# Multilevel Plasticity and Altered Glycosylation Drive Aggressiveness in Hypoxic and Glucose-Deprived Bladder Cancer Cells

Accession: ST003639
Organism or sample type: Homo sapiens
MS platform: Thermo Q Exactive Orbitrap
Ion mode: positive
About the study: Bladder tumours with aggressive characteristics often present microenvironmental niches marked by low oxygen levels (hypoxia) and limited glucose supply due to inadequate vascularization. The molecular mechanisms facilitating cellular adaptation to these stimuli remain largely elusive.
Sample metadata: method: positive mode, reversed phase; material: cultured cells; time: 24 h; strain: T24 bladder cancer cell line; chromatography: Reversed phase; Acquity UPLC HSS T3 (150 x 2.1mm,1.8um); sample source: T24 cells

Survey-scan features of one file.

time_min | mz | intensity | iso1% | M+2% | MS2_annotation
2.57 | 107.086 | 5.0e5 | - | - |
2.61 | 114.964 | 5.4e5 | - | - |
2.61 | 164.143 | 3.6e5 | - | - |
2.66 | 179.990 | 3.5e5 | - | - |
2.70 | 89.507 | 4.0e6 | - | - |
2.70 | 211.133 | 6.2e5 | 15 | - |
2.70 | 109.023 | 4.6e5 | - | - |
2.70 | 153.091 | 3.7e5 | - | - |
2.72 | 102.536 | 3.5e5 | - | - |
2.74 | 247.943 | 1.2e6 | - | - |
2.84 | 116.107 | 6.4e5 | - | - |
2.87 | 165.091 | 2.2e6 | 11 | - | C10H13O2+
2.87 | 143.049 | 1.1e6 | - | - |
2.87 | 267.054 | 5.4e5 | - | - |
2.87 | 131.541 | 4.1e5 | - | - |
2.87 | 308.080 | 3.5e5 | - | - |
2.87 | 122.536 | 3.5e5 | - | - |
2.89 | 251.185 | 1.4e6 | 13 | - |
2.89 | 273.167 | 5.6e5 | - | - |
2.89 | 353.116 | 4.2e5 | - | - |
2.91 | 111.969 | 1.5e6 | - | - |
2.93 | 198.001 | 3.5e5 | - | - |
2.95 | 218.212 | 8.4e5 | - | - |
2.99 | 102.128 | 3.5e6 | - | - |
3.01 | 81.521 | 3.3e6 | - | - |
3.06 | 89.507 | 4.4e6 | - | - |
3.06 | 142.123 | 1.1e6 | - | - |
3.06 | 143.997 | 8.2e5 | - | - |
3.06 | 90.009 | 3.5e5 | - | - |
3.08 | 158.003 | 6.6e5 | - | - |
3.14 | 79.022 | 3.0e6 | - | - |
3.16 | 217.107 | 5.1e5 | - | - |
3.20 | 219.948 | 5.2e5 | - | - |
3.22 | 216.196 | 1.2e6 | 12 | - | C12H26NO2+
3.24 | 163.133 | 3.5e5 | - | - |
3.27 | 99.014 | 4.9e5 | - | - |
3.33 | 109.023 | 5.6e5 | - | - |
3.35 | 89.507 | 4.5e6 | - | - |
3.35 | 81.521 | 3.5e6 | - | - |
3.35 | 203.976 | 3.6e5 | - | - |
3.37 | 113.964 | 2.0e7 | - | - |
3.37 | 143.040 | 1.1e7 | - | - |
3.43 | 259.016 | 6.9e5 | - | - |
3.43 | 243.044 | 3.4e5 | - | - |
3.60 | 130.123 | 4.8e5 | - | - |
3.62 | 89.072 | 1.6e6 | - | - |
3.62 | 171.149 | 6.8e5 | 11 | - |
3.67 | 81.521 | 3.4e6 | - | - |
3.69 | 110.522 | 7.8e5 | - | - |
3.69 | 136.030 | 3.8e5 | - | - |
3.69 | 113.970 | 3.4e5 | - | - |
3.71 | 89.507 | 4.6e6 | - | - |
3.73 | 136.012 | 3.8e5 | - | - |
3.79 | 287.889 | 6.3e5 | - | - |
3.79 | 144.043 | 5.5e5 | - | - |
3.86 | 81.521 | 3.7e6 | - | - |
3.86 | 110.522 | 8.7e5 | - | - |
3.86 | 183.989 | 5.4e5 | - | - |
3.86 | 90.009 | 3.4e5 | - | - |
3.88 | 231.971 | 5.6e5 | - | - |
3.90 | 79.022 | 2.7e6 | - | - |
3.90 | 246.243 | 6.4e5 | - | - |
3.96 | 244.206 | 1.4e6 | 17 | - |
3.96 | 511.472 | 7.2e5 | 40 | - | C32H63O4+
3.96 | 497.456 | 5.5e5 | - | - |
3.98 | 114.967 | 5.0e5 | - | - |
3.98 | 286.892 | 3.5e5 | - | - |
4.02 | 328.915 | 4.4e5 | - | - |
4.02 | 90.009 | 3.7e5 | - | - |
4.09 | 98.513 | 6.9e6 | - | - |
4.13 | 89.507 | 4.9e6 | - | - |
4.13 | 81.521 | 4.0e6 | - | - |
4.21 | 230.890 | 3.5e5 | - | - |
4.23 | 199.975 | 5.3e5 | - | - |
4.30 | 98.513 | 6.5e6 | - | - |
4.30 | 180.990 | 6.7e5 | - | - |
4.34 | 79.022 | 2.5e6 | - | - |
4.36 | 155.994 | 8.6e5 | - | - |
4.38 | 144.138 | 8.6e5 | 9 | - |
4.38 | 226.180 | 7.4e5 | 13 | - |
4.38 | 97.515 | 5.2e5 | - | - |
4.38 | 244.191 | 4.9e5 | - | - |
4.38 | 97.969 | 3.4e5 | - | - |
4.40 | 89.507 | 4.8e6 | - | - |
4.40 | 84.960 | 9.2e5 | - | - |
4.42 | 82.014 | 5.6e5 | - | - |
4.44 | 81.521 | 4.0e6 | - | - |
4.44 | 73.533 | 4.8e5 | - | - |
4.44 | 88.510 | 3.7e5 | - | - |
4.48 | 216.159 | 4.2e5 | - | - |
4.50 | 90.009 | 3.4e5 | - | - |
4.53 | 212.020 | 1.8e6 | 11 | 11 |
4.61 | 81.521 | 4.0e6 | - | - |
4.61 | 173.165 | 4.1e5 | - | - |
4.61 | 169.122 | 3.5e5 | - | - |
4.63 | 301.141 | 8.0e5 | - | - |
4.65 | 188.107 | 3.9e5 | - | - | C12H14NO+
4.67 | 109.023 | 7.4e5 | 12 | - |
4.73 | 111.081 | 5.2e5 | - | - |
4.76 | 154.990 | 1.9e7 | 2 | - |
4.76 | 182.985 | 1.0e7 | - | - |
4.76 | 81.521 | 4.0e6 | - | - |
4.76 | 271.916 | 1.7e6 | - | - |
4.76 | 152.995 | 1.2e6 | - | - |
4.78 | 312.943 | 6.1e5 | - | - |
4.78 | 300.920 | 3.9e5 | - | - |
4.78 | 90.009 | 3.5e5 | - | - |
4.80 | 274.274 | 5.1e6 | 17 | - |
4.84 | 109.023 | 6.6e5 | - | - |
4.86 | 318.300 | 1.6e6 | 17 | - |
4.86 | 230.248 | 8.0e5 | 15 | - |
4.88 | 81.521 | 4.0e6 | - | - |
5.01 | 112.967 | 3.5e6 | - | - |
5.03 | 90.526 | 4.8e6 | - | - |
5.03 | 91.028 | 3.5e5 | - | - |
5.09 | 82.538 | 1.2e6 | - | - |
5.09 | 110.522 | 8.9e5 | - | - |
5.09 | 288.289 | 4.8e5 | 20 | - |
5.11 | 81.521 | 4.0e6 | - | - |
5.13 | 125.986 | 9.2e6 | - | - |
5.15 | 158.154 | 1.4e6 | 9 | - |
5.15 | 109.023 | 7.4e5 | 15 | - |
5.15 | 112.979 | 5.4e5 | - | - |
5.21 | 192.138 | 5.7e6 | 14 | - | C12H18NO+
5.24 | 239.616 | 6.9e5 | - | - |
5.28 | 228.196 | 8.8e5 | 14 | - | C13H26NO2+
5.28 | 250.178 | 4.7e5 | - | - |
5.30 | 145.035 | 1.2e6 | - | - |
5.30 | 138.995 | 1.0e6 | - | - |
5.30 | 196.017 | 3.5e5 | - | - |
5.36 | 110.020 | 1.1e7 | - | - |
5.36 | 89.009 | 1.0e6 | - | - |
5.45 | 440.277 | 2.7e7 | 23 | 4 | LPC 12:0, C20H42NO7P [M+H]+
5.45 | 268.115 | 7.2e6 | 25 | - |
5.45 | 104.107 | 4.5e6 | 6 | - |
5.45 | 239.616 | 4.3e6 | 21 | - |
5.45 | 260.129 | 3.8e6 | 23 | - |
5.45 | 459.250 | 1.5e6 | 41 | - |
5.45 | 467.237 | 1.4e6 | 49 | - |
5.45 | 267.617 | 1.3e6 | - | - |
5.45 | 462.259 | 1.1e6 | 20 | - |
5.45 | 252.140 | 1.1e6 | 32 | - |
5.45 | 524.230 | 8.6e5 | 27 | - |
5.45 | 310.091 | 7.9e5 | 34 | - |
5.45 | 540.202 | 7.6e5 | 22 | - |
5.45 | 109.023 | 5.6e5 | - | - |
5.45 | 318.077 | 5.1e5 | 36 | - |
5.45 | 289.578 | 4.8e5 | - | - |
5.45 | 486.210 | 4.7e5 | 48 | - |
5.45 | 267.117 | 4.2e5 | - | - |
5.45 | 482.246 | 4.0e5 | - | - |
5.45 | 247.602 | 4.0e5 | 23 | - |
5.45 | 281.592 | 3.9e5 | - | - |
5.45 | 494.196 | 3.9e5 | - | - |
5.49 | 158.154 | 2.2e6 | 11 | - |
5.55 | 89.507 | 4.1e6 | - | - |
5.59 | 81.521 | 3.9e6 | - | - |
5.59 | 172.170 | 7.2e5 | 11 | - |
5.66 | 249.206 | 3.7e6 | 15 | - | C13H29O4+
5.66 | 271.188 | 8.3e5 | 12 | - |
5.66 | 173.154 | 4.5e5 | - | - |
5.66 | 266.233 | 3.4e5 | - | - |
5.68 | 302.305 | 2.5e6 | 20 | - |
5.70 | 184.003 | 6.3e5 | - | - |
5.70 | 270.919 | 4.0e5 | - | - |
5.72 | 81.521 | 4.1e6 | - | - |
5.72 | 109.023 | 6.6e5 | 14 | - |
5.72 | 346.331 | 5.5e5 | 19 | - |
5.74 | 151.035 | 1.8e6 | 13 | - |
5.74 | 258.279 | 3.5e5 | 20 | - |
5.83 | 281.094 | 5.8e5 | - | - |
5.83 | 168.016 | 3.8e5 | - | - |
5.85 | 99.014 | 3.9e5 | - | - |
5.87 | 125.038 | 5.0e5 | - | - |
5.93 | 167.013 | 6.2e6 | - | - |
5.93 | 123.041 | 3.4e6 | 13 | - |
5.93 | 97.992 | 2.1e6 | - | - |
6.06 | 149.023 | 2.3e7 | 8 | - |
6.06 | 177.055 | 9.7e6 | 11 | - |
6.06 | 245.078 | 3.4e6 | 14 | - |
6.06 | 223.097 | 3.1e6 | 12 | - | C12H14O4 [M+H]+
6.06 | 229.105 | 7.0e5 | 12 | - |
6.06 | 180.038 | 6.4e5 | - | - |
6.06 | 172.052 | 6.4e5 | 19 | - |
6.06 | 261.052 | 6.0e5 | 16 | - |
6.06 | 121.029 | 4.0e5 | - | - |
6.06 | 190.050 | 3.9e5 | - | - |
6.06 | 307.049 | 3.9e5 | - | - |
6.06 | 323.021 | 3.8e5 | - | - |
6.06 | 155.529 | 3.7e5 | - | - |
6.14 | 89.507 | 3.7e6 | - | - |
6.17 | 81.521 | 3.9e6 | - | - |
6.17 | 372.311 | 1.1e6 | 21 | - |
6.21 | 181.988 | 2.3e6 | - | - |
6.29 | 327.008 | 1.7e6 | 12 | 96 |
6.29 | 317.136 | 8.2e5 | 20 | - |
6.29 | 277.143 | 7.6e5 | 17 | - | C16H21O4+
6.29 | 331.002 | 5.1e5 | 11 | - |
6.34 | 102.536 | 7.5e5 | - | - |
6.34 | 214.126 | 7.0e5 | 12 | - |
